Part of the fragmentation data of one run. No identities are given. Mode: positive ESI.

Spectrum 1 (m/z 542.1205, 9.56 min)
167.052  15
169.052  16
300.059  25
301.059  50
302.063  35
303.060  24
304.059  17
538.613  40
539.616  44
542.120  1000

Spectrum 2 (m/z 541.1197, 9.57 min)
167.056  40
169.052  24
299.064  69
300.062  52
300.325  42
301.062  84
302.062  28
537.611  62
538.621  141
541.122  1000

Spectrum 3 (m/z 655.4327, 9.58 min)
439.200  137
445.274  349
446.275  149
460.295  1000
461.300  358
495.267  162
496.272  85
551.335  111
552.334  112
655.437  725

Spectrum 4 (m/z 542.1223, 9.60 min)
167.061  331
228.035  313
256.261  362
300.328  540
301.057  684
303.056  426
538.616  1000
539.569  503
539.618  576
540.526  408

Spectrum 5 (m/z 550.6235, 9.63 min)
272.291  44
282.278  72
282.311  66
284.330  39
296.261  77
296.330  208
297.334  74
298.346  43
548.623  66
550.629  1000

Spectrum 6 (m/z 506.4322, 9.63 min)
225.232  81
226.214  82
253.257  105
254.249  1000
255.245  91
271.278  107
281.300  82
282.278  869
283.278  73
299.302  166

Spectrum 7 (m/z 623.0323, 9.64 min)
393.973  255
413.975  182
415.968  164
455.991  164
475.993  238
477.987  411
540.008  957
558.015  353
620.704  1000
623.029  869

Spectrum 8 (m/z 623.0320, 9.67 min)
393.972  239
415.975  134
455.989  197
475.997  208
477.987  311
540.005  940
541.014  139
558.016  341
620.707  1000
623.038  942

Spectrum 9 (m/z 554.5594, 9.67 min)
253.267  255
254.248  975
281.296  372
282.284  1000
296.333  410
299.308  261
310.319  219
509.511  219
551.631  376
552.607  421

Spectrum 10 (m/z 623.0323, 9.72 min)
351.963  98
393.967  155
415.977  98
455.991  152
475.992  174
477.990  235
540.009  912
558.012  263
620.707  1000
623.035  758

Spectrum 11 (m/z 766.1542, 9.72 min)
223.062  86
225.041  72
285.008  61
299.064  131
301.062  120
355.073  109
356.068  67
357.066  184
358.062  69
766.157  1000

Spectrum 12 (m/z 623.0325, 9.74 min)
393.970  121
413.969  98
455.989  150
475.991  164
477.990  183
540.007  598
541.025  88
558.018  216
620.710  1000
623.039  697

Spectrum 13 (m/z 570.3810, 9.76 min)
300.135  107
345.133  396
346.124  115
457.257  1000
458.258  247
475.260  104
566.638  95
567.651  232
568.259  71
570.377  653

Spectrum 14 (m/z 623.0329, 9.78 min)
331.950  139
393.969  238
415.972  157
455.982  275
475.992  216
477.988  393
540.004  950
558.018  303
620.704  930
623.033  1000

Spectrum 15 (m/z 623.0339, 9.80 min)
351.961  112
393.974  186
415.972  168
455.985  170
475.994  196
477.989  351
540.005  894
558.025  312
620.710  1000
623.032  898

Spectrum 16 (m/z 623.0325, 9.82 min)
331.952  104
393.974  193
413.978  105
455.986  219
475.990  189
477.989  327
540.006  687
558.018  294
620.701  1000
623.031  734

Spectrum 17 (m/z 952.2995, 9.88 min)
299.065  212
355.074  622
359.032  276
371.107  213
433.090  353
467.107  451
541.125  1000
542.125  396
543.128  310
615.151  303

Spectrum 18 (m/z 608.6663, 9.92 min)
267.272  156
296.328  384
300.318  90
324.321  93
352.385  206
353.391  104
539.400  90
590.654  199
606.653  516
608.664  1000

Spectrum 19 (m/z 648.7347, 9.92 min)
231.206  40
324.358  46
328.357  44
356.397  41
378.209  49
447.291  76
505.309  42
646.708  150
646.756  89
648.733  1000

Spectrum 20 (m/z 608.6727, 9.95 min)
209.114  165
237.114  137
267.266  245
296.333  375
297.337  113
323.322  119
352.399  371
354.370  197
606.681  494
608.668  1000

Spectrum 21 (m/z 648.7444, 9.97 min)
173.129  58
237.112  62
247.147  58
328.356  75
338.384  55
340.390  69
492.569  50
646.563  82
646.723  202
648.738  1000

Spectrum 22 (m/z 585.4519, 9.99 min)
175.016  1000
176.011  221
179.105  177
296.335  223
361.222  216
371.297  172
529.355  400
529.423  236
529.592  197
583.465  190

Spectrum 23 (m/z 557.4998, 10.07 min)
165.080  32
175.016  49
197.007  40
268.991  25
281.301  32
282.282  31
287.112  26
379.201  80
554.618  28
557.502  1000

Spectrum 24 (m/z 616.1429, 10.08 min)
167.057  550
239.094  566
240.095  538
241.092  716
287.007  459
301.058  546
356.069  411
357.067  1000
358.066  726
616.140  708

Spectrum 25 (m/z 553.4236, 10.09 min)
189.016  91
272.298  131
296.330  508
297.339  159
300.331  114
356.393  94
371.220  336
550.628  1000
551.632  737
553.422  956

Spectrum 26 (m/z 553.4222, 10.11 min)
272.295  125
296.333  632
297.331  188
356.391  148
371.223  233
372.231  98
534.599  164
550.624  1000
551.630  439
553.425  944

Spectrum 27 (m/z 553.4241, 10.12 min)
272.292  120
296.329  770
297.324  81
298.341  99
300.316  85
371.215  258
534.604  88
550.627  1000
551.629  595
553.423  950

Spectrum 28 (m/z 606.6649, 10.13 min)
167.055  366
239.095  1000
285.008  468
296.327  248
299.062  810
303.020  285
344.979  204
352.393  252
355.068  935
606.661  960

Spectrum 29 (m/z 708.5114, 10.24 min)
439.203  187
495.266  950
496.270  292
551.329  1000
552.334  370
553.336  84
607.392  877
608.396  367
663.454  556
664.458  223

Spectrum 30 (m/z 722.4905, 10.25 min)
439.203  46
495.264  231
496.268  66
551.326  236
552.328  90
607.389  184
608.389  70
663.451  78
685.433  1000
686.439  49

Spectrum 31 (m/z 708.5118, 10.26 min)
439.202  192
495.265  1000
496.269  296
551.327  933
552.331  328
553.333  66
607.390  741
608.394  279
663.453  429
664.457  188

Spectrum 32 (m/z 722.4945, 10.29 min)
439.199  40
495.259  188
496.264  64
551.327  165
552.332  65
607.390  145
608.395  61
663.452  45
685.435  1000
686.438  94

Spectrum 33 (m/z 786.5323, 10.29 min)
123.095  82
124.089  1000
125.087  288
195.010  46
495.273  95
551.330  183
552.337  67
607.396  70
608.399  51
664.467  116

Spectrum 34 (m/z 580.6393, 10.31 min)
268.304  166
282.280  109
282.323  80
285.334  59
296.331  183
300.327  503
301.323  88
324.355  79
578.657  1000
580.636  641

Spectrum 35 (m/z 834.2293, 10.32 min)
167.056  478
225.044  299
239.092  719
285.010  282
299.056  786
300.062  274
355.071  1000
356.070  398
357.070  469
359.026  268

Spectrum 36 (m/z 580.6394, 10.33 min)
268.298  108
282.285  205
284.335  104
296.331  166
299.307  120
300.329  375
301.323  164
324.362  166
578.660  1000
580.639  546

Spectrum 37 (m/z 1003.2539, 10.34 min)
167.056  269
299.064  447
355.069  797
356.070  506
357.067  407
359.030  292
360.025  279
371.103  472
373.086  331
1003.243  1000

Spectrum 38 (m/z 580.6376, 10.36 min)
268.301  42
281.294  160
282.278  1000
283.285  73
299.310  312
300.316  151
324.362  53
537.525  87
578.659  347

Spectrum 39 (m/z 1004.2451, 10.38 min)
299.062  433
355.069  752
356.068  445
357.066  552
359.028  371
360.028  361
371.100  439
373.090  300
429.087  271
1004.248  1000

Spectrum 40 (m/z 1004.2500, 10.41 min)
299.060  287
355.068  506
356.070  395
357.067  412
359.030  254
361.026  270
371.103  226
372.103  214
373.095  208
1004.248  1000

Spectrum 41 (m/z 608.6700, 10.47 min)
267.266  168
282.282  131
296.332  471
300.321  93
323.332  189
352.396  405
353.399  117
354.387  101
606.666  737
608.667  1000

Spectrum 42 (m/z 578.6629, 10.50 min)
268.300  88
270.314  68
281.296  155
282.279  1000
299.317  260
300.329  233
301.333  66
324.362  133
576.650  82
578.664  871

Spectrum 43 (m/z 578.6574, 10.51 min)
268.295  66
281.293  170
282.278  1000
296.335  82
299.301  243
300.325  242
324.346  66
562.609  68
576.644  124
578.658  962

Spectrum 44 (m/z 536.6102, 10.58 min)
281.294  37
282.278  270
283.282  50
284.331  29
299.305  37
300.321  24
536.610  1000

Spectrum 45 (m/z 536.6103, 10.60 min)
281.293  34
282.278  215
283.282  38
284.329  24
299.303  31
300.322  22
536.610  1000

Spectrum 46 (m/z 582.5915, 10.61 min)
281.294  173
282.280  1000
283.282  158
296.330  49
299.305  344
300.324  207
324.357  41
579.655  120
580.646  120

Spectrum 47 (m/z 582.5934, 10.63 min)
268.296  61
281.295  231
282.278  1000
283.279  177
299.304  345
300.320  198
537.537  71
538.533  58
579.651  91
580.641  138

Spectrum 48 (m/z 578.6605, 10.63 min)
268.300  152
270.314  91
281.304  96
282.280  762
299.305  226
300.325  345
301.331  67
324.363  117
576.644  182
578.662  1000

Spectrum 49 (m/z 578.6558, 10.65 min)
268.301  133
270.324  125
281.297  191
282.279  441
284.333  160
296.328  125
299.307  131
300.326  309
576.648  153
578.663  1000

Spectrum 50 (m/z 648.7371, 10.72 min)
188.024  55
207.089  45
277.142  42
284.259  51
328.358  177
329.356  69
340.404  105
356.395  66
646.716  125
648.747  1000

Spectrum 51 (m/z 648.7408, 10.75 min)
191.169  32
282.323  28
326.372  30
328.360  46
340.323  27
357.390  32
437.204  25
646.572  37
646.730  45
648.735  1000

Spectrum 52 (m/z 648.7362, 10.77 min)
123.117  37
280.254  39
328.355  126
340.399  46
438.195  50
460.013  38
537.606  37
646.545  38
646.711  122
648.732  1000

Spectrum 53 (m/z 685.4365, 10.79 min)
167.057  250
223.069  105
239.093  228
355.066  120
356.066  151
359.031  333
360.024  120
361.026  89
429.085  155
685.430  1000

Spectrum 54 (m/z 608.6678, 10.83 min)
267.271  241
296.330  571
323.333  131
328.347  117
352.392  454
353.393  150
356.387  121
590.634  122
606.659  703
608.663  1000

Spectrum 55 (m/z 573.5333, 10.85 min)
133.974  35
149.046  42
177.127  33
270.309  53
282.270  47
326.342  41
327.362  43
403.231  41
403.348  34
573.535  1000

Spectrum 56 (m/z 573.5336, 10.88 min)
111.074  20
284.085  20
313.150  24
337.242  22
499.311  19
507.372  21
555.482  23
573.528  1000

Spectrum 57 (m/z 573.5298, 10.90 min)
109.098  19
222.109  21
270.322  31
289.117  24
311.291  21
321.237  20
340.398  19
531.284  20
573.530  1000

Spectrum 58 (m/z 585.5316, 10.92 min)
281.293  183
282.282  246
283.279  184
283.315  45
299.307  94
300.308  95
301.330  73
405.222  38
503.207  42
585.529  1000

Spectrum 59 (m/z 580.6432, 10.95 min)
268.306  123
281.293  119
282.282  429
283.285  91
296.347  154
299.303  134
300.327  432
301.337  159
578.659  1000
580.636  402

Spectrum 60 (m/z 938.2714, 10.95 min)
237.082  1000
238.083  277
285.013  253
299.063  709
355.066  976
357.063  228
359.027  512
371.097  545
373.082  380
429.090  369

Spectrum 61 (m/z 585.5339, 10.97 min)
281.284  81
282.278  390
283.284  126
296.292  34
296.328  61
297.335  35
299.305  155
564.593  34
582.643  36
585.534  1000

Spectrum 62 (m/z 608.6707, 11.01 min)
267.268  200
282.311  104
296.330  391
323.339  89
352.391  340
353.398  85
356.385  80
590.654  107
606.664  607
608.665  1000

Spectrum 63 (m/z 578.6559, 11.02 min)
270.314  101
281.296  72
282.276  241
296.321  63
299.306  89
300.324  376
324.359  94
352.395  89
576.506  60
578.656  1000

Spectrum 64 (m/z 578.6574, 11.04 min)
270.316  59
282.288  109
282.321  51
296.326  112
299.302  81
300.325  393
301.323  71
324.364  75
576.640  202
578.657  1000

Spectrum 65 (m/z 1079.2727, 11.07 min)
355.071  413
356.067  326
357.069  616
361.021  261
371.095  233
373.089  194
374.092  211
431.078  326
1077.263  1000
1079.268  778

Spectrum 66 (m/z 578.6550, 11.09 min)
270.318  54
282.272  68
282.320  105
296.322  73
299.307  83
300.323  446
324.366  137
562.636  65
576.643  98
578.656  1000

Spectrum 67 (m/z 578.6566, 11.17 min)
270.319  109
282.286  92
296.326  74
300.326  465
301.328  102
310.311  104
326.374  109
352.388  74
576.635  128
578.656  1000

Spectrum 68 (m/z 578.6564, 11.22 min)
282.279  95
296.337  92
300.325  406
301.336  45
324.371  53
326.390  58
352.391  71
353.397  50
576.648  117
578.655  1000

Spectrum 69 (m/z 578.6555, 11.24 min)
282.271  150
282.311  134
296.333  116
300.326  488
301.328  106
324.360  72
338.378  84
352.390  89
576.626  113
578.655  1000

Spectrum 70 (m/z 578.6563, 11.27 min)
268.300  108
270.313  97
282.281  165
296.324  77
299.303  108
300.325  420
324.361  100
356.389  74
576.642  134
578.657  1000

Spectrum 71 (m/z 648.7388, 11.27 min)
263.195  35
280.298  38
282.303  38
328.360  112
340.395  103
591.713  34
646.684  41
646.728  75
647.089  41
648.731  1000

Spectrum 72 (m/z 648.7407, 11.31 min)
190.962  29
270.302  27
279.128  26
282.314  37
328.353  71
340.405  26
546.004  33
646.714  112
648.733  1000

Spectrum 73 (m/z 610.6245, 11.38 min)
281.296  167
282.277  998
283.283  230
296.331  106
299.305  320
309.325  193
310.310  1000
311.314  182
327.337  318
608.672  211

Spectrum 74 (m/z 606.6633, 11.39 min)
281.293  174
282.278  1000
296.332  144
299.308  315
309.331  164
310.310  728
323.332  117
327.334  161
352.396  170
565.573  105

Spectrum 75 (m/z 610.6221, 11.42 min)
281.293  202
282.277  1000
283.281  207
299.305  345
300.307  82
309.325  222
310.309  991
311.311  178
327.335  372
565.561  130

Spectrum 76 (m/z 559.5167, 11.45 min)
132.070  22
256.261  22
282.242  24
310.290  19
338.383  19
557.533  25
559.514  1000

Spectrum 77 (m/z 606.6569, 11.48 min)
281.293  189
282.277  865
296.334  73
299.303  350
309.323  262
310.310  1000
323.329  68
327.336  361
352.391  79
565.572  119

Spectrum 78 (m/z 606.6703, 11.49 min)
281.300  236
282.278  752
282.320  121
296.333  226
299.304  385
309.327  402
310.311  1000
327.333  465
352.404  253
565.559  158

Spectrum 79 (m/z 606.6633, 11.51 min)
267.266  253
282.277  977
296.330  456
299.307  341
310.309  1000
327.335  475
352.394  386
565.562  163
604.663  158
606.654  714

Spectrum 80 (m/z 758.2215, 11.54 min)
167.059  745
225.047  252
239.096  573
299.061  1000
300.068  323
355.067  271
359.030  674
360.027  246
415.036  312
429.090  212

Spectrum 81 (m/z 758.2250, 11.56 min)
167.056  507
225.044  348
239.097  462
299.061  1000
300.062  182
355.070  266
359.027  513
360.031  187
415.037  306
429.088  158

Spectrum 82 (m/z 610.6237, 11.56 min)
281.296  241
282.281  1000
283.283  197
299.306  399
309.327  227
310.307  773
311.313  292
327.331  223
352.389  272
608.669  600

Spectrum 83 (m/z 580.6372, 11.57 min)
254.287  79
281.304  111
282.280  281
282.314  140
296.342  91
299.305  116
300.325  511
301.330  132
578.666  1000
580.640  606

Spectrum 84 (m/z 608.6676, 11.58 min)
282.276  1000
296.332  319
299.308  330
310.309  922
323.328  269
327.332  264
352.392  384
606.648  610
606.689  556
608.666  777

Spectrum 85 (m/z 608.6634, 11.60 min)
282.279  1000
296.330  260
299.304  402
309.325  354
310.314  941
323.331  283
327.336  397
352.400  314
606.669  716
608.665  969

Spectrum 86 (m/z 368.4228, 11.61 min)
110.880  60
121.105  54
284.964  65
300.321  60
368.421  1000

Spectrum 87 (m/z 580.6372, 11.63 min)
270.315  108
272.299  78
281.301  95
282.280  316
296.327  210
300.327  509
301.332  222
324.356  208
352.392  117
578.671  1000

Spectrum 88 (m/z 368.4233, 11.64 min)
184.891  49
210.132  75
368.418  1000

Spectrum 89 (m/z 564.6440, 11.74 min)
281.293  17
282.278  147
283.282  27
299.301  16
309.323  22
310.308  136
311.312  29
312.362  10
327.337  20
564.641  1000

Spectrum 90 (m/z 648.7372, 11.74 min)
175.117  47
180.088  35
328.360  149
333.175  42
340.379  66
352.381  42
370.370  46
387.003  45
646.723  154
648.735  1000

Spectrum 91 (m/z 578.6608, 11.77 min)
268.298  83
270.320  94
282.310  75
296.296  77
300.328  336
301.327  116
324.366  87
326.378  116
576.649  81
578.657  1000

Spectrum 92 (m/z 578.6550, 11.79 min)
268.302  96
270.318  106
282.273  95
296.332  149
300.321  431
301.322  122
326.376  108
576.639  112
576.665  100
578.659  1000

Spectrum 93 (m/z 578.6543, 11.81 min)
268.302  111
282.275  60
282.311  143
300.325  406
301.332  73
324.367  133
562.622  74
563.583  88
576.642  141
578.656  1000

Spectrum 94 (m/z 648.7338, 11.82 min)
95.086  48
171.013  47
321.210  44
328.367  62
329.356  54
403.284  63
425.329  64
646.637  55
646.712  90
648.733  1000

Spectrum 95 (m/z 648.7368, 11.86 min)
109.105  56
173.990  57
331.140  49
340.389  68
496.038  50
536.610  59
581.068  50
646.585  56
646.725  194
648.735  1000

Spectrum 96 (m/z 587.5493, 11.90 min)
182.086  5
236.985  5
263.244  7
277.111  6
284.330  7
291.098  6
342.267  6
558.026  9
585.494  7
587.548  1000

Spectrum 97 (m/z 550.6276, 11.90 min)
237.114  39
272.296  57
282.307  66
284.327  67
296.330  175
297.333  50
300.313  51
310.350  64
356.385  75
550.622  1000

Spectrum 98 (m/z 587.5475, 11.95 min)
249.109  7
296.323  6
310.299  6
311.312  8
318.323  6
519.246  11
530.405  7
558.012  10
585.515  6
587.550  1000

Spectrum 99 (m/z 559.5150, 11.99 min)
167.141  12
256.307  12
263.122  13
284.332  38
559.513  1000

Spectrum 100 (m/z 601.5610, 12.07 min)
158.963  58
161.059  56
198.992  107
203.058  70
218.000  57
287.163  63
303.172  57
399.157  57
466.336  60
601.562  1000

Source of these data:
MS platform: maXis
Method: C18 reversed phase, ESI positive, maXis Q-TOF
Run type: blank
Study: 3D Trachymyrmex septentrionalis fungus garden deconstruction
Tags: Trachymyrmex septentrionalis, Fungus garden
